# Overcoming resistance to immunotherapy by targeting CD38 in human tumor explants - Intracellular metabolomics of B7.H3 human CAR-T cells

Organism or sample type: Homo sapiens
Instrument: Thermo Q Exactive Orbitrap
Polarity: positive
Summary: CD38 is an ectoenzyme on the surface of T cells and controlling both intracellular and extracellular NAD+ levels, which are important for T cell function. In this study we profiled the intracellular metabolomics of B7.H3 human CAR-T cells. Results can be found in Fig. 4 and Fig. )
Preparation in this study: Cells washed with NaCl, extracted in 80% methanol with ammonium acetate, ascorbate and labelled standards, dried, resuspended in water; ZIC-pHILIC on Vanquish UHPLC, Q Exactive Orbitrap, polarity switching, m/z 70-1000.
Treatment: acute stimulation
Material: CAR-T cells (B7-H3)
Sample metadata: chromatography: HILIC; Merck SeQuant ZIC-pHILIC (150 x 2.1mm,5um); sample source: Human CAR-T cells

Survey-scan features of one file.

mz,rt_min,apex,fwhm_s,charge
138.066,1.49,1.7e6,9,-
167.093,1.49,1.6e6,7,-
155.093,1.49,1.6e6,8,-
181.109,1.49,1.6e6,7,-
175.098,1.49,1.5e6,8,-
220.120,1.49,1.4e6,7,-
169.109,1.49,1.3e6,8,-
170.093,1.49,1.3e6,8,-
206.104,1.49,1.3e6,7,-
194.104,1.49,1.3e6,7,-
168.113,1.49,1.3e6,7,-
202.109,1.49,1.3e6,7,-
165.077,1.49,1.3e6,7,-
156.077,1.49,1.3e6,7,-
165.114,1.49,1.3e6,7,-
191.093,1.49,1.3e6,7,-
126.103,1.49,1.2e6,8,-
164.093,1.49,1.2e6,7,-
139.098,1.49,1.2e6,8,-
164.082,1.49,1.2e6,7,-
178.109,1.49,1.1e6,7,-
217.120,1.49,1.1e6,7,-
128.082,1.49,1.1e6,8,-
205.109,1.49,1.1e6,7,-
177.114,1.49,1.1e6,7,-
232.119,1.49,1.1e6,7,-
176.093,1.49,1.1e6,7,-
150.103,1.49,1.0e6,8,-
138.103,1.49,1.0e6,9,-
153.077,1.49,1.0e6,7,-
148.087,1.49,1.0e6,7,-
209.104,1.49,9.9e5,7,-
197.104,1.49,9.7e5,7,-
195.088,1.49,9.5e5,7,-
188.093,1.49,9.3e5,9,-
218.104,1.49,8.7e5,7,-
161.082,1.49,8.7e5,7,-
115.087,1.49,8.4e5,8,-
168.077,1.49,8.2e5,8,-
234.135,1.49,7.5e5,7,-
117.066,1.49,7.4e5,8,-
204.125,1.49,7.4e5,7,-
183.088,1.49,7.4e5,8,-
216.125,1.49,7.3e5,7,-
195.124,1.49,7.2e5,8,-
150.066,1.49,7.2e5,7,-
178.098,1.49,7.0e5,7,-
236.114,1.49,7.0e5,6,-
259.130,1.49,6.9e5,8,-
182.093,1.49,6.9e5,9,-
124.051,1.49,6.9e5,6,-
247.130,1.49,6.8e5,8,-
142.061,1.49,6.8e5,6,-
211.119,1.49,6.8e5,8,-
183.124,1.49,6.7e5,7,-
189.114,1.49,6.7e5,7,-
192.125,1.49,6.7e5,8,-
250.130,1.49,6.6e5,7,-
142.098,1.49,6.5e5,8,-
177.077,1.49,6.5e5,7,-
223.119,1.49,6.4e5,8,-
139.087,1.49,6.4e5,8,-
131.082,1.49,6.4e5,7,-
153.114,1.49,6.3e5,9,-
246.135,1.49,6.2e5,7,-
224.114,1.49,6.0e5,10,-
222.135,1.49,5.9e5,7,-
187.098,1.49,5.7e5,11,-
219.124,1.49,5.7e5,7,-
180.113,1.49,5.7e5,8,-
229.120,1.49,5.7e5,7,-
192.088,1.49,5.6e5,7,-
245.115,1.49,5.5e5,8,-
248.114,1.49,5.4e5,6,-
221.104,1.49,5.0e5,7,-
196.108,1.49,4.9e5,8,-
231.135,1.49,4.9e5,7,-
244.119,1.49,4.8e5,7,-
273.146,1.49,4.7e5,6,-
214.109,1.49,4.7e5,7,-
222.099,1.49,4.6e5,6,-
230.104,1.49,4.5e5,8,-
217.109,1.49,4.4e5,8,-
203.104,1.49,4.4e5,7,-
241.120,1.49,4.4e5,8,-
185.104,1.49,4.3e5,6,-
204.088,1.49,4.2e5,7,-
207.088,1.49,4.2e5,7,-
243.135,1.49,4.1e5,7,-
129.102,1.49,4.1e5,7,-
181.072,1.49,4.0e5,5,-
235.119,1.49,4.0e5,8,-
210.099,1.49,3.9e5,6,-
162.103,1.49,3.9e5,28,-
194.093,1.49,3.9e5,7,-
203.093,1.49,3.8e5,7,-
144.077,1.49,3.8e5,7,-
255.135,1.49,3.8e5,7,-
127.050,1.49,3.8e5,7,-
199.119,1.49,3.8e5,7,-
271.130,1.49,3.8e5,6,-
176.082,1.49,3.7e5,7,-
155.082,1.49,3.7e5,7,-
180.077,1.49,3.6e5,8,-
156.113,1.49,3.6e5,7,-
228.124,1.49,3.6e5,12,-
113.082,1.49,3.6e5,8,-
152.093,1.49,3.6e5,8,-
171.088,1.49,3.5e5,7,-
154.061,1.49,3.5e5,7,-
182.104,1.49,3.4e5,10,-
120.056,1.49,3.3e5,6,-
201.114,1.49,3.3e5,8,-
121.076,1.49,3.2e5,8,-
221.140,1.49,3.2e5,6,-
166.109,1.49,3.2e5,5,-
174.078,1.49,3.2e5,6,-
139.062,1.49,3.1e5,7,-
200.093,1.49,3.1e5,6,-
182.129,1.49,3.0e5,7,-
218.140,1.49,3.0e5,6,-
215.104,1.49,2.9e5,7,-
191.129,1.49,2.9e5,7,-
162.067,1.49,2.9e5,5,-
209.140,1.49,2.9e5,8,-
219.135,1.49,2.8e5,10,-
198.124,1.49,2.7e5,7,-
301.141,1.49,2.6e5,5,-
206.140,1.49,2.6e5,7,-
152.118,1.49,2.6e5,8,-
149.071,1.49,2.6e5,13,-
160.087,1.49,2.6e5,8,-
167.129,1.49,2.5e5,7,-
166.061,1.49,2.4e5,9,-
150.078,1.49,2.4e5,6,-
208.120,1.51,1.3e6,7,-
123.067,1.53,1.4e6,8,-
233.115,1.53,5.8e5,7,-
173.082,1.53,5.3e5,9,-
219.099,1.53,4.6e5,7,-
221.115,1.53,3.6e5,11,-
196.120,1.53,3.3e5,9,-
103.087,1.55,2.2e6,5,-
130.098,1.55,3.1e5,9,-
102.066,1.57,4.6e5,6,-
880.590,1.59,3.4e5,12,1
603.536,1.59,2.4e5,10,-
904.592,1.61,1.3e6,10,1
654.332,1.61,6.5e5,10,1
663.456,1.61,5.1e5,10,1
850.251,1.61,4.5e5,10,-
778.232,1.61,4.4e5,8,3
860.616,1.61,4.1e5,9,1
838.560,1.61,3.9e5,12,1
814.563,1.61,3.9e5,7,-
812.547,1.61,3.6e5,7,1
830.569,1.61,3.4e5,14,-
638.337,1.61,2.7e5,7,-
862.630,1.61,2.5e5,7,-
724.528,1.63,2.4e6,14,1
832.586,1.63,2.2e6,12,1
772.621,1.63,2.1e6,15,1
836.615,1.63,1.9e6,13,1
818.606,1.63,1.8e6,12,1
820.622,1.63,1.8e6,13,1
752.558,1.63,1.7e6,17,1
748.528,1.63,1.5e6,15,1
814.632,1.63,1.4e6,16,1
790.573,1.63,1.3e6,13,1
780.553,1.63,1.2e6,13,1
768.553,1.63,9.9e5,14,1
338.342,1.63,9.9e5,21,-
746.570,1.63,9.3e5,16,1
371.101,1.63,8.9e5,10,1
702.214,1.63,8.0e5,9,1
764.558,1.63,7.6e5,13,1
776.232,1.63,6.8e5,9,3
554.176,1.63,6.8e5,12,-
744.554,1.63,6.0e5,19,1
774.544,1.63,5.9e5,13,1
627.535,1.63,5.5e5,12,1
800.616,1.63,5.3e5,16,1
780.589,1.63,5.3e5,15,1
722.512,1.63,5.1e5,15,1
742.575,1.63,5.0e5,14,1
680.480,1.63,5.0e5,14,1
463.131,1.63,4.9e5,12,-
902.576,1.63,4.7e5,12,1
777.233,1.63,4.5e5,9,3
851.252,1.63,4.2e5,10,1
555.177,1.63,4.2e5,12,1
856.585,1.63,3.9e5,12,1
811.666,1.63,3.7e5,13,-
87.400,1.63,3.7e5,13,-
775.639,1.63,3.5e5,16,-
84.509,1.63,3.4e5,13,-
702.540,1.63,3.1e5,16,-
692.558,1.63,3.0e5,19,-
836.545,1.63,3.0e5,12,-
788.546,1.63,3.0e5,12,-
887.563,1.63,2.8e5,13,1
87.398,1.63,2.5e5,13,-
854.570,1.63,2.5e5,8,-
629.550,1.63,2.4e5,8,-
119.086,1.65,1.3e6,3,-
772.584,1.65,6.9e5,15,1
297.083,1.65,6.2e5,12,-
766.536,1.65,5.3e5,12,1
816.588,1.65,5.1e5,13,1
779.578,1.65,3.6e5,15,-
730.538,1.65,3.3e5,13,-
480.158,1.65,2.9e5,9,-
728.558,1.65,2.5e5,15,-
589.402,1.65,2.4e5,8,-
716.559,1.67,9.3e5,15,1
389.112,1.67,6.0e5,13,1
774.600,1.67,5.9e5,16,1
450.380,1.67,5.8e5,13,-
714.606,1.67,5.2e5,12,1
756.553,1.67,3.8e5,13,1
415.342,1.67,3.2e5,13,-
455.335,1.67,3.2e5,13,-
738.543,1.67,3.0e5,14,-
858.598,1.67,2.9e5,17,-
633.428,1.67,2.7e5,10,-
482.406,1.67,2.6e5,19,-
190.072,1.67,2.4e5,13,-
789.619,1.69,1.3e6,16,1
701.559,1.69,1.2e6,17,1
813.620,1.69,1.1e6,16,-
422.348,1.69,1.0e6,16,1
387.311,1.69,9.6e5,13,-
813.684,1.69,8.2e5,23,1
774.635,1.69,7.0e5,17,-
223.064,1.69,6.9e5,16,-
399.251,1.69,6.0e5,14,-
686.574,1.69,5.1e5,12,-
184.074,1.69,4.6e5,20,-
732.590,1.69,4.4e5,16,-
355.284,1.69,3.5e5,13,-
313.274,1.69,3.5e5,19,-
730.574,1.69,2.9e5,17,-
611.159,1.69,2.9e5,8,-
706.539,1.69,2.9e5,17,-
798.598,1.69,2.8e5,10,-
729.591,1.69,2.8e5,15,-
468.390,1.69,2.6e5,17,-
103.087,1.71,1.8e6,7,-
87.092,1.71,6.6e5,7,-
675.543,1.71,5.0e5,16,1
405.321,1.71,3.3e5,16,-
689.559,1.71,3.2e5,19,-
339.345,1.71,2.5e5,21,-
427.304,1.73,8.1e5,17,1
690.541,1.73,3.1e5,14,-
457.239,1.74,3.9e5,19,-
448.329,1.74,3.9e5,15,-
282.142,1.74,3.8e5,16,-
452.285,1.74,3.0e5,20,-
418.221,1.74,3.0e5,16,-
770.503,1.74,2.8e5,13,-
502.281,1.74,2.8e5,16,-
473.265,1.76,7.7e5,15,-
343.154,1.76,6.2e5,16,-
453.168,1.76,5.9e5,15,-
398.242,1.76,2.8e5,15,-
390.322,1.76,2.5e5,9,-
352.161,1.76,2.5e5,10,-
327.253,1.78,1.4e6,15,1
518.276,1.78,5.6e5,17,-
281.139,1.80,2.2e6,21,-
387.193,1.80,2.1e6,15,1
536.213,1.80,2.0e6,17,1
460.270,1.80,1.9e6,15,1
135.081,1.80,1.3e6,17,-
458.235,1.80,1.3e6,15,1
329.005,1.80,1.3e6,13,-
327.008,1.80,1.3e6,14,-
362.290,1.80,6.8e5,14,-
295.118,1.80,5.8e5,17,-
535.217,1.80,5.7e5,14,-
397.201,1.80,5.3e5,17,-
345.264,1.80,5.3e5,16,-
409.180,1.80,5.1e5,12,-
107.086,1.80,4.4e5,24,-
299.222,1.80,4.0e5,10,-
404.219,1.80,3.9e5,13,-
331.002,1.80,3.3e5,15,-
305.175,1.80,3.1e5,16,-
385.347,1.80,2.8e5,20,-
520.510,1.80,2.6e5,12,-
271.227,1.80,2.4e5,7,-
354.249,1.80,2.4e5,12,-
97.076,1.82,2.0e6,5,-
101.071,1.82,1.9e6,5,-
155.093,1.82,1.0e6,7,-
360.181,1.82,1.0e6,14,1
145.097,1.82,9.8e5,5,-
338.107,1.82,9.8e5,21,-
441.208,1.82,9.3e5,19,1
170.093,1.82,9.1e5,12,-
115.087,1.82,9.1e5,6,-
208.120,1.82,8.8e5,9,-
144.113,1.82,8.6e5,6,-
194.104,1.82,8.5e5,9,-
139.098,1.82,8.3e5,7,-
169.109,1.82,8.3e5,15,-
141.077,1.82,7.3e5,9,-
130.098,1.82,6.4e5,10,-
117.066,1.82,6.1e5,14,-
184.108,1.82,6.1e5,9,-
235.165,1.82,5.7e5,10,-
522.357,1.82,5.7e5,17,-
367.246,1.82,5.6e5,14,-
171.138,1.82,4.6e5,12,-
131.082,1.82,4.2e5,10,-
158.093,1.82,4.1e5,9,-
519.186,1.82,3.8e5,19,-
180.113,1.82,3.8e5,10,-
156.113,1.82,3.1e5,15,-
98.984,1.82,2.5e5,10,-
105.034,1.84,1.6e6,20,-
240.121,1.84,1.0e6,10,-
524.372,1.84,9.6e5,20,1
243.183,1.84,7.8e5,13,2
147.040,1.84,5.7e5,12,-
149.054,1.84,3.6e5,15,-
149.066,1.84,3.5e5,16,-
353.079,1.84,3.3e5,13,-
149.065,1.84,2.7e5,14,-
285.206,1.84,2.5e5,15,-
316.212,1.86,1.7e6,12,1
369.352,1.86,1.3e6,23,1
220.120,1.86,1.1e6,7,-
181.109,1.86,9.2e5,7,-
345.275,1.86,9.2e5,12,-
276.196,1.86,7.1e5,13,-
290.171,1.86,5.4e5,10,-
234.135,1.86,5.1e5,8,-
487.281,1.86,4.8e5,15,-
279.180,1.86,4.5e5,9,-
288.290,1.86,3.8e5,17,-
261.110,1.86,3.7e5,8,-
384.296,1.86,3.2e5,9,-
101.060,1.86,2.6e5,12,-
233.175,1.86,2.5e5,9,-
267.196,1.86,2.4e5,17,-
364.151,1.88,1.6e6,10,1
239.128,1.88,1.1e6,9,-
224.056,1.88,5.0e5,12,-
235.154,1.88,3.8e5,6,-
335.221,1.88,3.3e5,13,-
225.149,1.88,2.8e5,13,-
179.126,1.88,2.8e5,62,-
193.159,1.88,2.7e5,20,-
440.213,1.88,2.6e5,16,-
277.200,1.88,2.5e5,13,-
309.227,1.90,1.1e6,12,1
280.137,1.90,5.7e5,17,-
269.139,1.90,3.9e5,12,-
191.164,1.90,3.8e5,7,-
326.254,1.90,2.7e5,7,-
192.139,1.92,1.0e6,12,-
369.079,1.92,4.3e5,9,-
317.244,1.92,4.1e5,9,-
482.361,1.92,3.7e5,16,-
188.128,1.92,3.6e5,13,-
367.132,1.92,3.0e5,8,-
325.127,1.92,2.5e5,6,-
390.072,1.94,1.7e6,9,1
296.132,1.94,1.0e6,12,1
163.133,1.94,7.5e5,9,-
217.108,1.94,6.2e5,14,-
301.130,1.94,5.6e5,13,-
238.092,1.94,3.8e5,6,-
255.159,1.94,3.5e5,7,-
221.139,1.94,2.9e5,12,-
167.107,1.94,2.6e5,14,-
233.079,1.96,1.7e6,9,-
103.087,1.96,1.4e6,8,-
403.125,1.96,6.3e5,23,-
207.159,1.96,2.9e5,6,-
161.041,1.96,2.8e5,7,-
464.283,1.96,2.4e5,7,-
211.097,1.98,2.4e6,9,-
496.341,1.98,1.5e6,16,1
249.160,1.98,5.7e5,10,-
256.127,1.98,4.6e5,8,-
160.035,1.98,4.4e5,7,-
564.360,1.98,3.1e5,9,-
446.296,1.98,2.7e5,8,-
691.187,2.00,2.3e6,7,1
210.149,2.00,1.5e6,10,-
225.196,2.00,1.3e6,14,-
239.176,2.00,6.3e5,13,-
273.167,2.00,5.5e5,10,-
366.148,2.00,5.2e5,10,-
142.032,2.00,5.2e5,8,-
505.212,2.00,5.1e5,8,-
520.334,2.00,4.8e5,9,-
